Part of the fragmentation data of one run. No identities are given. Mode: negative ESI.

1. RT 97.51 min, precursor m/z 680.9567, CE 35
#1 (662.4189, 1000)
#2 (663.5545, 307)
#3 (618.6331, 259)
#4 (331.0478, 258)
#5 (635.3007, 255)
#6 (661.0448, 255)
#7 (636.6644, 213)
#8 (639.9792, 212)
#9 (251.2685, 168)
#10 (637.4983, 147)
#11 (634.3880, 133)
#12 (481.0833, 123)
#13 (620.1913, 117)
#14 (281.1795, 114)

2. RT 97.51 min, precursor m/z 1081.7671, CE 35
#1 (750.6219, 1000)
#2 (751.4851, 388)
#3 (749.4547, 289)
#4 (713.0774, 85)
#5 (929.9125, 73)
#6 (1059.4861, 72)
#7 (845.3573, 67)
#8 (980.7225, 63)
#9 (469.3554, 60)
#10 (1024.0295, 55)
#11 (931.5096, 46)
#12 (909.2379, 44)
#13 (1035.7648, 43)
#14 (1063.8826, 43)

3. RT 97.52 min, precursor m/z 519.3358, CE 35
#1 (501.4125, 1000)
#2 (503.4197, 503)
#3 (475.3077, 399)
#4 (502.3560, 385)
#5 (476.4333, 188)
#6 (504.4776, 178)
#7 (265.0868, 141)
#8 (457.4240, 28)
#9 (463.3217, 25)
#10 (498.9683, 24)
#11 (465.2827, 23)
#12 (266.1954, 23)

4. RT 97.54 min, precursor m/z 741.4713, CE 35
#1 (505.3870, 1000)
#2 (277.2772, 77)
#3 (722.8082, 42)
#4 (413.2266, 40)
#5 (410.2642, 32)
#6 (487.3290, 30)

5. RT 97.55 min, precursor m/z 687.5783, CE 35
#1 (641.6982, 1000)
#2 (669.3557, 86)
#3 (627.3978, 30)
#4 (574.1060, 23)
#5 (670.7864, 20)

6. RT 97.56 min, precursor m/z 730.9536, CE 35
#1 (713.4317, 1000)
#2 (331.1234, 934)
#3 (686.6932, 757)
#4 (712.6323, 716)
#5 (281.0457, 609)
#6 (369.0473, 343)
#7 (531.2162, 330)
#8 (684.3269, 271)
#9 (481.0809, 258)
#10 (469.3214, 256)
#11 (477.2293, 238)
#12 (687.4644, 233)
#13 (594.2175, 232)
#14 (606.8981, 214)

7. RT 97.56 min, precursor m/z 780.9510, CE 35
#1 (762.5176, 1000)
#2 (763.8047, 322)
#3 (719.5745, 193)
#4 (734.5384, 103)
#5 (678.7081, 98)
#6 (469.0851, 95)
#7 (555.6512, 67)
#8 (467.5666, 66)
#9 (550.5486, 66)
#10 (727.2236, 64)
#11 (736.4778, 57)
#12 (738.8437, 55)
#13 (526.5518, 53)
#14 (494.7500, 52)

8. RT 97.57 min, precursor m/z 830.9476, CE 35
#1 (776.8157, 1000)
#2 (770.3968, 524)
#3 (551.1844, 399)
#4 (724.3922, 386)
#5 (331.0120, 339)
#6 (708.7946, 339)
#7 (813.3567, 331)
#8 (784.5934, 276)
#9 (787.7361, 270)
#10 (815.7000, 255)
#11 (718.9824, 254)
#12 (525.8903, 198)
#13 (794.6528, 195)
#14 (763.0657, 183)

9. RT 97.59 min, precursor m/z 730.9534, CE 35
#1 (713.7092, 1000)
#2 (712.5270, 567)
#3 (715.5174, 488)
#4 (281.1274, 434)
#5 (495.4778, 360)
#6 (694.4658, 337)
#7 (269.0889, 319)
#8 (481.1763, 294)
#9 (381.1489, 244)
#10 (669.6694, 242)
#11 (438.4681, 192)
#12 (685.4745, 186)
#13 (683.2800, 182)
#14 (629.1725, 174)

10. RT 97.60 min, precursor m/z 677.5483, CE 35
#1 (659.7640, 1000)
#2 (633.5781, 862)
#3 (615.5963, 678)
#4 (659.1495, 565)
#5 (657.1658, 187)
#6 (641.6445, 180)
#7 (619.4968, 148)
#8 (371.3315, 145)
#9 (631.1514, 141)
#10 (591.8885, 118)
#11 (612.9721, 105)
#12 (561.4468, 103)
#13 (616.8282, 102)
#14 (505.0767, 97)

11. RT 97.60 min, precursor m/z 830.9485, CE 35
#1 (776.6077, 1000)
#2 (815.6238, 949)
#3 (813.4258, 828)
#4 (552.9708, 634)
#5 (620.7599, 574)
#6 (812.0798, 516)
#7 (787.5489, 475)
#8 (659.9411, 469)
#9 (503.0575, 458)
#10 (577.4675, 445)
#11 (627.3056, 430)
#12 (788.2836, 421)
#13 (792.7891, 418)
#14 (706.7657, 380)

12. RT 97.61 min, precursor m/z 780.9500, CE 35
#1 (762.5355, 1000)
#2 (760.4327, 112)
#3 (763.4751, 109)
#4 (736.4611, 69)
#5 (381.1481, 65)
#6 (712.2737, 59)
#7 (638.7115, 41)
#8 (281.1292, 41)
#9 (701.1375, 39)
#10 (617.4359, 38)
#11 (735.1375, 34)
#12 (690.6593, 33)
#13 (607.5807, 32)
#14 (729.2454, 32)

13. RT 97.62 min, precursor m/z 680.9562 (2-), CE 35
#1 (662.7402, 1000)
#2 (636.4675, 629)
#3 (663.5078, 429)
#4 (634.5946, 203)
#5 (661.2256, 150)
#6 (431.0937, 143)
#7 (281.0389, 141)
#8 (585.2455, 134)
#9 (620.5655, 127)
#10 (331.0506, 124)
#11 (646.5526, 118)
#12 (343.2797, 110)
#13 (623.4453, 102)
#14 (495.8388, 100)

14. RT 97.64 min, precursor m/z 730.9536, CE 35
#1 (712.4908, 1000)
#2 (280.9770, 776)
#3 (713.3362, 734)
#4 (687.1769, 661)
#5 (714.1611, 475)
#6 (711.0069, 465)
#7 (671.7995, 397)
#8 (431.1719, 334)
#9 (219.1318, 330)
#10 (672.7396, 327)
#11 (685.6934, 326)
#12 (481.1402, 301)
#13 (662.0316, 276)
#14 (495.5325, 268)

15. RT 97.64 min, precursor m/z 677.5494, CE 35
#1 (659.5214, 1000)
#2 (615.6462, 437)
#3 (633.2795, 348)
#4 (641.5624, 293)
#5 (617.5580, 134)
#6 (631.4307, 92)
#7 (657.4717, 89)
#8 (603.7444, 71)
#9 (587.8469, 70)
#10 (237.2704, 67)
#11 (577.4597, 66)
#12 (439.4979, 64)
#13 (634.0633, 63)
#14 (647.6185, 60)

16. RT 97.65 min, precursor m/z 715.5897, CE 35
#1 (699.5825, 1000)
#2 (461.3306, 453)
#3 (479.3589, 66)
#4 (697.8244, 23)
#5 (669.3635, 22)

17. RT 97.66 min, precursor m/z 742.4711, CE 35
#1 (505.2762, 1000)
#2 (412.3492, 536)
#3 (506.3593, 365)
#4 (277.2955, 135)
#5 (724.4206, 96)
#6 (698.4323, 41)
#7 (278.2231, 37)
#8 (697.2593, 36)
#9 (723.3836, 35)
#10 (487.4349, 25)
#11 (695.8523, 22)

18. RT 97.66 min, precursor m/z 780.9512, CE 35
#1 (762.6326, 1000)
#2 (736.4920, 160)
#3 (531.0015, 107)
#4 (749.3923, 69)
#5 (763.6500, 65)
#6 (706.4588, 64)
#7 (330.9656, 62)
#8 (735.0591, 57)
#9 (761.1572, 54)
#10 (479.0178, 52)
#11 (737.4698, 51)
#12 (280.9901, 50)
#13 (752.9797, 48)
#14 (718.9562, 48)

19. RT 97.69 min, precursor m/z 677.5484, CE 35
#1 (659.5255, 1000)
#2 (615.7695, 341)
#3 (633.3260, 286)
#4 (603.4570, 162)
#5 (657.0539, 124)
#6 (660.4520, 105)
#7 (613.0389, 104)
#8 (641.6474, 104)
#9 (441.3964, 102)
#10 (631.5888, 93)
#11 (661.8204, 81)
#12 (617.1087, 80)
#13 (483.5054, 78)
#14 (657.9529, 77)

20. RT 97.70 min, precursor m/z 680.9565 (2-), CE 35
#1 (662.4583, 1000)
#2 (663.6655, 583)
#3 (381.0893, 444)
#4 (331.1492, 436)
#5 (636.4370, 400)
#6 (612.2615, 363)
#7 (661.0333, 361)
#8 (633.3908, 300)
#9 (620.9910, 294)
#10 (646.5117, 231)
#11 (431.1423, 208)
#12 (563.9160, 193)
#13 (618.6794, 187)
#14 (550.2855, 183)

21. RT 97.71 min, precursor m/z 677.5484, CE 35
#1 (660.5683, 1000)
#2 (659.5889, 732)
#3 (615.8297, 435)
#4 (616.7153, 326)
#5 (633.7662, 285)
#6 (633.1605, 194)
#7 (632.1513, 181)
#8 (641.7208, 114)
#9 (253.0938, 112)
#10 (562.7386, 89)
#11 (643.0181, 85)
#12 (603.7886, 77)
#13 (591.4249, 76)
#14 (605.0073, 72)

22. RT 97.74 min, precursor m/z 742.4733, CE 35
#1 (505.3043, 1000)
#2 (412.2943, 509)
#3 (506.3890, 347)
#4 (724.4225, 104)
#5 (278.3476, 65)
#6 (723.2872, 27)
#7 (414.3500, 26)
#8 (704.1929, 20)

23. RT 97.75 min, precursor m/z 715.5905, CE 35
#1 (699.5999, 1000)
#2 (461.4386, 381)
#3 (697.3214, 61)
#4 (669.6221, 49)
#5 (479.3643, 40)
#6 (683.8193, 29)

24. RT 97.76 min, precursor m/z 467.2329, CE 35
#1 (449.3179, 1000)
#2 (450.3167, 234)
#3 (448.6864, 101)
#4 (423.4676, 44)
#5 (451.3353, 24)
#6 (422.6987, 22)

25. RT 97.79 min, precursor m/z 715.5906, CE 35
#1 (699.6796, 1000)
#2 (461.3915, 509)
#3 (669.4772, 47)
#4 (479.3701, 37)
#5 (697.6724, 32)

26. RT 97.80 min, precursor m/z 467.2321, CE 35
#1 (449.3077, 1000)
#2 (450.3429, 236)
#3 (423.6988, 58)
#4 (405.4297, 52)
#5 (451.4121, 27)
#6 (422.1851, 20)

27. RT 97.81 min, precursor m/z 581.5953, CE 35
#1 (563.5344, 1000)
#2 (537.3114, 221)
#3 (330.9294, 195)
#4 (535.6486, 186)
#5 (521.5489, 185)
#6 (562.1276, 154)
#7 (519.0712, 145)
#8 (547.5881, 117)
#9 (523.4350, 115)
#10 (381.1451, 114)
#11 (564.7422, 114)
#12 (519.7341, 101)
#13 (551.6353, 87)
#14 (493.5060, 86)

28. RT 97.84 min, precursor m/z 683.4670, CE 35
#1 (277.1567, 1000)
#2 (255.2260, 474)
#3 (665.3708, 292)
#4 (423.2963, 234)
#5 (445.4050, 148)
#6 (253.2786, 113)
#7 (623.4061, 103)
#8 (638.5445, 83)
#9 (667.5887, 82)
#10 (664.4171, 81)
#11 (649.6357, 75)
#12 (647.6213, 73)
#13 (619.1639, 70)
#14 (469.9990, 68)

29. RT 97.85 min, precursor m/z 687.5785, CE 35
#1 (642.6377, 1000)
#2 (641.9002, 205)
#3 (670.3063, 160)
#4 (628.1721, 67)
#5 (620.0421, 63)
#6 (435.0358, 63)
#7 (671.5941, 62)
#8 (357.9456, 39)
#9 (672.4448, 28)
#10 (652.4802, 28)
#11 (628.9188, 27)
#12 (470.5529, 25)
#13 (514.1216, 24)
#14 (547.8459, 22)

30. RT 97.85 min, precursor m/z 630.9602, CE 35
#1 (612.3597, 1000)
#2 (587.2849, 579)
#3 (613.3726, 504)
#4 (280.9351, 304)
#5 (331.3437, 282)
#6 (610.9608, 280)
#7 (584.1912, 240)
#8 (585.0902, 225)
#9 (571.2158, 217)
#10 (594.2637, 214)
#11 (614.3229, 191)
#12 (551.3686, 178)
#13 (597.3982, 164)
#14 (603.4853, 164)

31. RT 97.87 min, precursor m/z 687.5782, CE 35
#1 (642.5527, 1000)
#2 (670.4609, 80)
#3 (628.0912, 69)
#4 (667.8622, 57)
#5 (652.5266, 48)
#6 (644.2261, 43)
#7 (584.2333, 32)
#8 (671.8901, 29)
#9 (474.4353, 29)
#10 (629.0566, 26)
#11 (644.8511, 25)
#12 (387.2786, 24)
#13 (339.8560, 23)
#14 (376.2097, 21)

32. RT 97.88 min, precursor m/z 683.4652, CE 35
#1 (277.2977, 1000)
#2 (255.2115, 394)
#3 (423.3821, 207)
#4 (279.2076, 202)
#5 (665.3751, 192)
#6 (664.6484, 170)
#7 (421.1367, 101)
#8 (253.2714, 89)
#9 (666.3001, 83)
#10 (664.0391, 80)
#11 (639.4599, 77)
#12 (637.3943, 74)
#13 (625.0313, 70)
#14 (496.7606, 63)

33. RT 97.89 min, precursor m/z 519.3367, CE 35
#1 (501.4003, 1000)
#2 (475.3259, 369)
#3 (503.3804, 319)
#4 (502.3555, 270)
#5 (504.5136, 139)
#6 (265.0139, 106)
#7 (476.2675, 83)
#8 (465.4500, 40)
#9 (265.9949, 25)

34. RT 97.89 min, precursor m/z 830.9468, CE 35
#1 (815.5528, 1000)
#2 (792.6104, 754)
#3 (813.9619, 592)
#4 (553.5267, 581)
#5 (784.2920, 502)
#6 (682.3176, 482)
#7 (812.5295, 460)
#8 (420.4067, 408)
#9 (681.1395, 407)
#10 (727.9794, 401)
#11 (524.2824, 387)
#12 (785.4033, 370)
#13 (577.3813, 358)
#14 (621.2153, 353)

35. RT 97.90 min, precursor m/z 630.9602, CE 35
#1 (612.5718, 1000)
#2 (613.4536, 646)
#3 (381.0796, 580)
#4 (584.3259, 484)
#5 (611.9067, 424)
#6 (611.1469, 394)
#7 (587.1628, 358)
#8 (331.0093, 329)
#9 (534.3653, 282)
#10 (614.4271, 248)
#11 (563.5695, 188)
#12 (588.7141, 185)
#13 (465.5002, 184)
#14 (387.0002, 164)

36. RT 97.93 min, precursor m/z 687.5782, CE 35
#1 (641.6160, 1000)
#2 (669.3781, 107)
#3 (643.3023, 42)
#4 (670.7674, 38)
#5 (627.5056, 34)
#6 (626.2154, 34)
#7 (668.3513, 22)
#8 (515.5525, 21)

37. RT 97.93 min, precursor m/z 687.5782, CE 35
#1 (642.7634, 1000)
#2 (642.1330, 288)
#3 (670.2009, 172)
#4 (644.7262, 92)
#5 (552.3334, 50)
#6 (605.2098, 48)
#7 (391.2248, 40)
#8 (462.3756, 39)
#9 (627.3572, 33)
#10 (619.6807, 33)
#11 (625.8381, 32)
#12 (641.0242, 31)
#13 (404.2347, 29)
#14 (672.4510, 28)

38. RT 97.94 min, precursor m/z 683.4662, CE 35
#1 (277.3093, 1000)
#2 (255.2724, 443)
#3 (423.4272, 168)
#4 (665.5292, 167)
#5 (664.8632, 118)
#6 (279.3238, 111)
#7 (647.2731, 95)
#8 (253.2911, 89)
#9 (427.1784, 86)
#10 (666.2691, 83)
#11 (637.4945, 61)
#12 (639.1832, 59)
#13 (667.3712, 58)
#14 (623.5989, 55)

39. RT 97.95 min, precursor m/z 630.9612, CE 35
#1 (613.3137, 1000)
#2 (612.3513, 781)
#3 (584.3152, 389)
#4 (431.0892, 374)
#5 (585.1794, 355)
#6 (586.4801, 330)
#7 (280.9055, 214)
#8 (568.7305, 175)
#9 (611.0061, 172)
#10 (398.4452, 167)
#11 (614.0079, 150)
#12 (570.7850, 134)
#13 (331.0853, 127)
#14 (587.5975, 127)

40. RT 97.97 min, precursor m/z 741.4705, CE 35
#1 (505.2680, 1000)
#2 (277.3316, 115)
#3 (697.4498, 56)
#4 (413.3348, 44)
#5 (722.6797, 35)
#6 (279.2274, 31)
#7 (723.4385, 31)
#8 (483.4871, 22)

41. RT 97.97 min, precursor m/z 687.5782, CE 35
#1 (641.5790, 1000)
#2 (669.2695, 82)
#3 (671.2869, 48)
#4 (643.6380, 30)
#5 (654.2872, 27)
#6 (626.3850, 26)
#7 (627.3660, 23)
#8 (670.0742, 22)
#9 (411.2365, 20)

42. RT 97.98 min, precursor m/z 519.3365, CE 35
#1 (501.3420, 1000)
#2 (502.4157, 484)
#3 (503.4355, 410)
#4 (475.3972, 328)
#5 (504.2940, 195)
#6 (265.1668, 170)
#7 (476.4777, 162)
#8 (463.5358, 39)
#9 (457.4211, 38)
#10 (477.3420, 26)
#11 (483.3543, 24)
#12 (473.2445, 24)
#13 (266.1310, 22)
#14 (499.2342, 20)

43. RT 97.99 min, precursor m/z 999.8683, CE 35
#1 (981.3887, 1000)
#2 (668.4892, 311)
#3 (558.4540, 172)
#4 (498.3213, 135)
#5 (980.2150, 134)
#6 (715.3044, 129)
#7 (953.4650, 124)
#8 (669.4283, 105)
#9 (982.1584, 98)
#10 (721.6888, 95)
#11 (611.6298, 71)
#12 (415.1652, 66)
#13 (689.6663, 61)
#14 (654.7243, 60)

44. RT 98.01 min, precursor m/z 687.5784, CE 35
#1 (641.7214, 1000)
#2 (669.4079, 96)
#3 (670.3608, 65)
#4 (643.5803, 53)
#5 (626.2454, 41)
#6 (274.9469, 27)
#7 (678.1547, 26)
#8 (597.2737, 21)

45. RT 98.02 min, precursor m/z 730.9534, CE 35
#1 (684.4343, 1000)
#2 (713.7352, 740)
#3 (381.1203, 594)
#4 (712.3528, 550)
#5 (330.9045, 431)
#6 (713.1026, 357)
#7 (694.7628, 333)
#8 (281.1100, 328)
#9 (715.6691, 319)
#10 (268.9690, 314)
#11 (687.4885, 273)
#12 (463.1276, 236)
#13 (673.3309, 224)
#14 (468.9255, 203)

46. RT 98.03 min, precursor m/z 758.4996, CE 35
#1 (712.5276, 1000)
#2 (714.6251, 78)
#3 (740.4780, 38)
#4 (748.7196, 27)

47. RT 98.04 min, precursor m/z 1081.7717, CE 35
#1 (751.4132, 1000)
#2 (750.4660, 975)
#3 (1055.9495, 196)
#4 (748.5675, 74)
#5 (580.4786, 72)
#6 (736.6166, 60)
#7 (694.5791, 57)
#8 (637.3472, 47)
#9 (845.3040, 42)
#10 (747.7502, 30)
#11 (1023.8068, 28)
#12 (1031.7776, 25)
#13 (517.1293, 25)
#14 (1063.7546, 22)

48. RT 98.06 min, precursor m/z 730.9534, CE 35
#1 (713.2722, 1000)
#2 (381.0963, 205)
#3 (684.1459, 177)
#4 (671.5185, 152)
#5 (712.3672, 146)
#6 (531.1986, 120)
#7 (481.1145, 112)
#8 (265.3001, 108)
#9 (281.1522, 94)
#10 (694.6738, 91)
#11 (695.7816, 90)
#12 (662.5850, 85)
#13 (515.4536, 80)
#14 (444.7099, 77)

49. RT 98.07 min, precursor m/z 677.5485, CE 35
#1 (659.7112, 1000)
#2 (615.7239, 486)
#3 (633.7861, 469)
#4 (631.2368, 385)
#5 (659.0925, 250)
#6 (632.6511, 218)
#7 (641.6158, 168)
#8 (657.0121, 141)
#9 (424.7328, 116)
#10 (614.0760, 110)
#11 (619.3925, 88)
#12 (335.3886, 84)
#13 (609.4644, 81)
#14 (447.3240, 71)

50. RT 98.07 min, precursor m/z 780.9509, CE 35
#1 (762.5352, 1000)
#2 (736.2547, 70)
#3 (734.1284, 56)
#4 (737.3884, 55)
#5 (712.4972, 44)
#6 (380.9462, 42)
#7 (331.2120, 41)
#8 (744.5743, 39)
#9 (719.4772, 38)
#10 (581.1183, 36)
#11 (700.8605, 36)
#12 (632.3510, 35)
#13 (608.5546, 34)
#14 (280.9518, 33)

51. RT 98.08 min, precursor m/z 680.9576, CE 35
#1 (662.5914, 1000)
#2 (663.6227, 861)
#3 (622.7973, 259)
#4 (617.2320, 235)
#5 (646.6899, 190)
#6 (619.5749, 187)
#7 (381.1426, 181)
#8 (331.1970, 181)
#9 (616.5466, 178)
#10 (580.6611, 170)
#11 (642.5355, 160)
#12 (637.4364, 131)
#13 (439.4724, 130)
#14 (638.5610, 127)

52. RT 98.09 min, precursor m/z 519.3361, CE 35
#1 (501.4803, 1000)
#2 (503.4012, 435)
#3 (475.3222, 405)
#4 (502.4583, 274)
#5 (265.0693, 195)
#6 (504.4603, 154)
#7 (500.8142, 65)
#8 (476.4581, 62)
#9 (463.4042, 50)
#10 (266.1629, 33)
#11 (457.6556, 22)

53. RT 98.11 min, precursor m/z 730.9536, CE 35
#1 (713.6017, 1000)
#2 (712.5383, 843)
#3 (281.1682, 559)
#4 (686.4908, 427)
#5 (381.1617, 392)
#6 (650.0538, 343)
#7 (279.3174, 321)
#8 (481.3361, 285)
#9 (670.5529, 284)
#10 (218.9920, 266)
#11 (671.4782, 256)
#12 (709.9929, 204)
#13 (694.6982, 176)
#14 (655.0562, 174)

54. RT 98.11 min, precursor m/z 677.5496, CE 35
#1 (633.4764, 1000)
#2 (659.7613, 936)
#3 (615.6002, 616)
#4 (631.5228, 597)
#5 (659.1328, 583)
#6 (617.7200, 395)
#7 (593.2532, 257)
#8 (639.3113, 250)
#9 (643.3024, 250)
#10 (616.4935, 247)
#11 (660.8481, 244)
#12 (618.3677, 201)
#13 (589.4875, 181)
#14 (634.1328, 167)

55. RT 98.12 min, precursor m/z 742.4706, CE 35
#1 (505.2911, 1000)
#2 (412.3110, 667)
#3 (506.3004, 390)
#4 (277.2206, 167)
#5 (724.7796, 60)
#6 (724.1611, 56)
#7 (698.5245, 38)
#8 (413.2798, 37)
#9 (723.3970, 26)
#10 (487.0631, 24)
#11 (639.4654, 21)
#12 (575.4155, 20)

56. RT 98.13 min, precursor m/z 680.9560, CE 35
#1 (662.5923, 1000)
#2 (636.5460, 393)
#3 (663.5712, 385)
#4 (661.1658, 217)
#5 (330.9818, 213)
#6 (592.4986, 194)
#7 (590.4162, 177)
#8 (281.1221, 145)
#9 (620.6271, 135)
#10 (635.2211, 133)
#11 (612.2153, 125)
#12 (634.2247, 123)
#13 (646.7814, 121)
#14 (367.7203, 110)

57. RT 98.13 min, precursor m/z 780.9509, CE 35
#1 (762.5739, 1000)
#2 (281.0383, 100)
#3 (734.2573, 97)
#4 (763.5713, 91)
#5 (712.6205, 46)
#6 (531.0494, 45)
#7 (591.3036, 44)
#8 (269.2004, 38)
#9 (538.4897, 37)
#10 (677.0647, 36)
#11 (522.3981, 35)
#12 (369.0060, 35)
#13 (644.3608, 32)
#14 (736.8449, 30)

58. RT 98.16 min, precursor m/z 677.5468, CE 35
#1 (659.6316, 1000)
#2 (633.6276, 330)
#3 (615.6499, 300)
#4 (614.6573, 133)
#5 (641.5221, 103)
#6 (539.4666, 88)
#7 (507.8267, 81)
#8 (547.9291, 81)
#9 (440.1622, 77)
#10 (649.0121, 73)
#11 (643.4965, 63)
#12 (660.5978, 59)
#13 (477.3094, 57)
#14 (565.7240, 56)

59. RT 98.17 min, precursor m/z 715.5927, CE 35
#1 (699.5959, 1000)
#2 (461.3585, 475)
#3 (697.5137, 68)
#4 (479.1967, 39)
#5 (669.6429, 23)
#6 (671.3644, 20)

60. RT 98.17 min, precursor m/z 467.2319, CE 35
#1 (449.3449, 1000)
#2 (450.2370, 213)
#3 (423.3462, 58)
#4 (451.3179, 42)
#5 (421.4295, 21)

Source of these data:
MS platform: LTQ-FT (Thermo Fisher Scientific)
Sample: a blank or control run
Dataset: LC-MS analysis of parsley
